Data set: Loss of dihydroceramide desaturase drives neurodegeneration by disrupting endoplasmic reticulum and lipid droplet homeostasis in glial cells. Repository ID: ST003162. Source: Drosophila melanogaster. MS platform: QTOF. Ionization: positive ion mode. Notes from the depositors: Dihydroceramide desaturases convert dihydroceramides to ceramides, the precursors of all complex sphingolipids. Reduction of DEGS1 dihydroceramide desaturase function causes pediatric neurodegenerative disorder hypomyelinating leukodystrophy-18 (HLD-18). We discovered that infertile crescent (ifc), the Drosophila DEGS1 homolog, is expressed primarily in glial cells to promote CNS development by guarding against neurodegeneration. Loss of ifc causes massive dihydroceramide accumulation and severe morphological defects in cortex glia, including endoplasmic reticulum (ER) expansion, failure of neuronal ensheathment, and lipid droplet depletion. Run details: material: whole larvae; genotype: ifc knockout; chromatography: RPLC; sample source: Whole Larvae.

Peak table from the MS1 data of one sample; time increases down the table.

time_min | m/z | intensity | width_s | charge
4.27 | 456.369 | 1.8e3 | 5 | 1
4.28 | 581.309 | 4.1e3 | 6 | 1
4.29 | 339.290 | 6.8e3 | 6 | 1
4.29 | 599.319 | 4.8e3 | 6 | 1
4.30 | 358.284 | 1.5e3 | 4 | -
4.31 | 371.198 | 3.3e3 | 6 | 1
4.32 | 227.128 | 5.0e3 | 5 | -
4.32 | 426.358 | 4.0e3 | 5 | 1
4.32 | 524.298 | 4.6e3 | 5 | 1
4.32 | 361.235 | 3.6e3 | 5 | 1
4.32 | 440.373 | 2.5e3 | 5 | 1
4.33 | 291.253 | 7.7e3 | 5 | 1
4.33 | 151.096 | 3.5e3 | 5 | -
4.33 | 377.209 | 1.3e3 | 5 | -
4.34 | 594.841 | 2.8e3 | 209 | -
4.34 | 313.236 | 2.0e3 | 5 | -
4.35 | 397.295 | 1.9e3 | 8 | -
4.35 | 317.208 | 1.5e3 | 4 | -
4.35 | 378.358 | 1.4e3 | 5 | -
4.37 | 786.772 | 1.3e3 | 88 | -
4.37 | 412.342 | 6.6e3 | 7 | -
4.37 | 264.253 | 2.2e3 | 5 | -
4.37 | 89.060 | 1.7e3 | 11 | -
4.38 | 247.227 | 4.6e3 | 6 | 1
4.38 | 107.071 | 4.0e3 | 6 | -
4.38 | 269.209 | 2.7e3 | 5 | 1
4.38 | 312.254 | 1.9e3 | 5 | -
4.38 | 373.298 | 1.8e3 | 6 | -
4.38 | 417.332 | 1.6e3 | 6 | -
4.39 | 390.321 | 2.3e3 | 6 | 1
4.40 | 395.276 | 6.2e3 | 6 | 1
4.40 | 355.284 | 2.7e3 | 6 | -
4.41 | 411.251 | 1.9e3 | 7 | -
4.43 | 422.230 | 7.3e3 | 6 | 1
4.43 | 485.395 | 5.1e3 | 5 | 1
4.43 | 413.348 | 3.0e3 | 8 | 1
4.43 | 428.312 | 2.7e3 | 6 | 1
4.45 | 471.379 | 1.8e3 | 5 | 1
4.45 | 148.060 | 1.3e3 | 7 | -
4.47 | 330.337 | 2.5e3 | 5 | 1
4.52 | 394.307 | 6.1e3 | 6 | 1
4.52 | 569.302 | 4.6e3 | 6 | 1
4.52 | 591.284 | 2.0e3 | 6 | 1
4.52 | 395.307 | 1.8e3 | 5 | 1
4.55 | 239.967 | 2.2e3 | 111 | -
4.60 | 392.280 | 2.2e3 | 5 | 1
4.60 | 427.068 | 2.0e3 | 6 | 1
4.60 | 207.033 | 1.8e3 | 5 | -
4.60 | 683.475 | 1.4e3 | 7 | 2
4.61 | 411.094 | 3.2e3 | 5 | 1
4.61 | 224.064 | 1.4e3 | 4 | -
4.62 | 389.112 | 6.4e3 | 5 | 1
4.62 | 326.379 | 5.8e3 | 6 | 1
4.62 | 297.083 | 3.8e3 | 5 | 1
4.62 | 281.051 | 1.4e3 | 5 | -
4.62 | 223.064 | 4.1e3 | 5 | -
4.62 | 371.102 | 1.5e3 | 5 | 1
4.62 | 149.045 | 1.5e3 | 5 | -
4.63 | 599.319 | 4.8e3 | 6 | 1
4.64 | 621.300 | 2.8e3 | 6 | 1
4.64 | 455.384 | 2.0e3 | 6 | 1
4.66 | 661.461 | 2.2e3 | 5 | 1
4.66 | 395.273 | 1.9e3 | 4 | -
4.67 | 339.290 | 1.5e3 | 7 | -
4.68 | 524.298 | 6.9e3 | 6 | 1
4.68 | 508.340 | 2.4e3 | 6 | 1
4.68 | 661.963 | 1.5e3 | 4 | -
4.71 | 93.039 | 1.3e3 | 13 | -
4.73 | 639.448 | 2.3e3 | 6 | 2
4.74 | 722.504 | 1.9e3 | 7 | 1
4.74 | 113.080 | 1.5e3 | 11 | -
4.76 | 372.347 | 1.6e3 | 7 | -
4.78 | 424.343 | 3.9e3 | 12 | -
4.79 | 617.436 | 3.0e3 | 6 | 2
4.80 | 300.290 | 1.5e3 | 8 | -
4.81 | 678.478 | 3.1e3 | 7 | -
4.81 | 506.254 | 5.4e3 | 5 | 1
4.81 | 576.332 | 5.1e3 | 6 | 1
4.81 | 590.347 | 4.5e3 | 6 | 1
4.82 | 489.227 | 6.5e3 | 5 | 1
4.83 | 460.408 | 2.0e3 | 8 | -
4.83 | 679.482 | 1.4e3 | 6 | 1
4.84 | 595.422 | 4.5e3 | 6 | 2
4.84 | 562.317 | 1.5e3 | 5 | 1
4.86 | 355.284 | 1.4e3 | 5 | -
4.86 | 395.275 | 3.2e3 | 7 | 1
4.87 | 390.322 | 1.6e3 | 6 | -
4.87 | 595.318 | 1.3e3 | 5 | -
4.88 | 341.269 | 4.4e3 | 7 | 1
4.90 | 85.028 | 1.7e3 | 8 | -
4.90 | 394.257 | 1.4e3 | 8 | -
4.91 | 372.275 | 1.9e3 | 6 | -
4.91 | 494.298 | 1.6e3 | 6 | -
4.91 | 573.409 | 6.8e3 | 6 | 2
4.91 | 634.452 | 6.0e3 | 6 | 1
4.92 | 439.365 | 1.8e3 | 6 | 1
4.96 | 1084.756 | 1.5e3 | 5 | 1
4.98 | 439.213 | 2.3e3 | 91 | -
4.99 | 453.229 | 2.4e3 | 87 | -
5.00 | 590.426 | 8.4e3 | 8 | 1
5.01 | 410.290 | 4.0e3 | 5 | 1
5.01 | 432.273 | 2.8e3 | 5 | 1
5.04 | 1040.729 | 2.5e3 | 6 | 1
5.05 | 420.323 | 4.0e3 | 7 | 1
5.06 | 434.846 | 2.0e3 | 107 | -
5.06 | 332.964 | 2.6e3 | 5 | 1
5.06 | 123.090 | 1.9e3 | 28 | -
5.08 | 372.347 | 1.6e3 | 8 | 1
5.10 | 396.897 | 4.8e3 | 454 | -
5.10 | 996.704 | 4.8e3 | 6 | 1
5.11 | 313.273 | 1.8e3 | 8 | -
5.11 | 272.259 | 1.4e3 | 7 | -
5.15 | 110.009 | 3.1e3 | 186 | -
5.15 | 342.336 | 1.7e3 | 7 | -
5.15 | 227.206 | 1.3e3 | 96 | -
5.18 | 952.677 | 8.2e3 | 6 | 1
5.18 | 476.844 | 1.8e3 | 7 | 2
5.19 | 444.368 | 5.7e3 | 6 | 1
5.19 | 412.865 | 2.3e3 | 260 | -
5.20 | 266.244 | 2.5e3 | 86 | -
5.20 | 632.789 | 1.4e3 | 88 | -
5.22 | 266.928 | 1.5e3 | 40 | -
5.24 | 408.322 | 2.1e3 | 6 | -
5.25 | 518.322 | 4.2e3 | 6 | 1
5.25 | 454.830 | 1.8e3 | 7 | 2
5.25 | 184.074 | 1.5e3 | 9 | -
5.27 | 274.156 | 1.4e3 | 24 | -
5.29 | 463.304 | 2.5e3 | 7 | 1
5.29 | 544.337 | 1.3e3 | 6 | 1
5.32 | 432.818 | 2.1e3 | 6 | 2
5.32 | 483.415 | 1.4e3 | 7 | -
5.33 | 367.284 | 1.8e3 | 7 | 1
5.35 | 442.333 | 2.9e3 | 7 | -
5.35 | 419.277 | 3.6e3 | 8 | 1
5.36 | 444.368 | 3.4e3 | 6 | -
5.36 | 484.401 | 1.7e3 | 7 | 1
5.37 | 420.322 | 1.8e3 | 7 | -
5.37 | 498.414 | 1.6e3 | 8 | -
5.39 | 397.295 | 2.2e3 | 5 | -
5.40 | 410.805 | 1.7e3 | 5 | 2
5.41 | 419.317 | 9.1e3 | 6 | 2
5.43 | 439.389 | 2.7e3 | 7 | -
5.43 | 440.388 | 1.3e3 | 4 | -
5.44 | 113.080 | 1.3e3 | 25 | -
5.45 | 610.808 | 1.7e3 | 56 | -
5.45 | 227.128 | 1.4e3 | 8 | -
5.45 | 370.295 | 7.1e3 | 6 | 1
5.45 | 228.232 | 1.9e3 | 7 | -
5.46 | 375.251 | 1.4e3 | 5 | -
5.49 | 397.303 | 3.1e3 | 7 | 2
5.50 | 520.347 | 1.3e3 | 6 | -
5.53 | 652.238 | 4.7e3 | 6 | 1
5.53 | 674.217 | 2.7e3 | 7 | 1
5.53 | 498.257 | 2.0e3 | 6 | 1
5.54 | 414.357 | 5.9e3 | 12 | -
5.54 | 313.274 | 3.6e3 | 6 | -
5.54 | 314.273 | 2.1e3 | 5 | -
5.54 | 383.363 | 1.5e3 | 14 | -
5.54 | 907.578 | 1.4e3 | 5 | 1
5.54 | 476.275 | 9.1e3 | 6 | 1
5.54 | 850.181 | 1.8e3 | 7 | -
5.54 | 828.199 | 1.4e3 | 7 | 1
5.54 | 436.282 | 1.4e3 | 7 | -
5.54 | 399.394 | 1.3e3 | 32 | -
5.55 | 630.256 | 2.0e3 | 6 | 1
5.56 | 289.238 | 7.9e3 | 5 | 1
5.56 | 306.265 | 4.1e3 | 5 | -
5.56 | 171.138 | 3.3e3 | 5 | -
5.56 | 415.362 | 2.0e3 | 10 | -
5.59 | 368.352 | 1.8e3 | 7 | -
5.60 | 340.295 | 1.8e3 | 10 | -
5.61 | 439.389 | 2.9e3 | 7 | -
5.61 | 502.294 | 1.9e3 | 6 | 1
5.62 | 339.290 | 2.7e3 | 7 | -
5.69 | 544.337 | 2.8e3 | 6 | 1
5.79 | 346.332 | 3.5e3 | 7 | 1
5.79 | 286.311 | 1.5e3 | 14 | -
5.80 | 540.447 | 1.4e3 | 6 | 1
5.84 | 792.784 | 1.4e3 | 19 | -
5.86 | 621.399 | 1.5e3 | 4 | -
5.88 | 502.316 | 1.6e3 | 7 | -
5.88 | 441.189 | 1.6e3 | 31 | -
5.89 | 546.365 | 2.0e3 | 7 | 1
5.91 | 414.358 | 6.6e3 | 7 | 1
5.96 | 424.246 | 3.1e3 | 6 | -
5.98 | 408.272 | 8.4e3 | 6 | 1
5.98 | 487.410 | 1.5e3 | 4 | 1
5.99 | 678.253 | 2.9e3 | 6 | 1
6.00 | 397.379 | 2.4e3 | 228 | 1
6.00 | 339.290 | 1.8e3 | 5 | -
6.03 | 700.233 | 1.5e3 | 6 | 1
6.05 | 614.391 | 3.4e3 | 5 | -
6.06 | 495.390 | 2.0e3 | 6 | 1
6.06 | 190.115 | 1.5e3 | 7 | -
6.07 | 134.105 | 1.5e3 | 6 | -
6.08 | 319.190 | 1.8e3 | 6 | -
6.08 | 615.395 | 1.6e3 | 6 | 1
6.08 | 149.096 | 6.1e3 | 5 | -
6.08 | 171.102 | 5.6e3 | 6 | 1
6.08 | 91.054 | 3.6e3 | 6 | 1
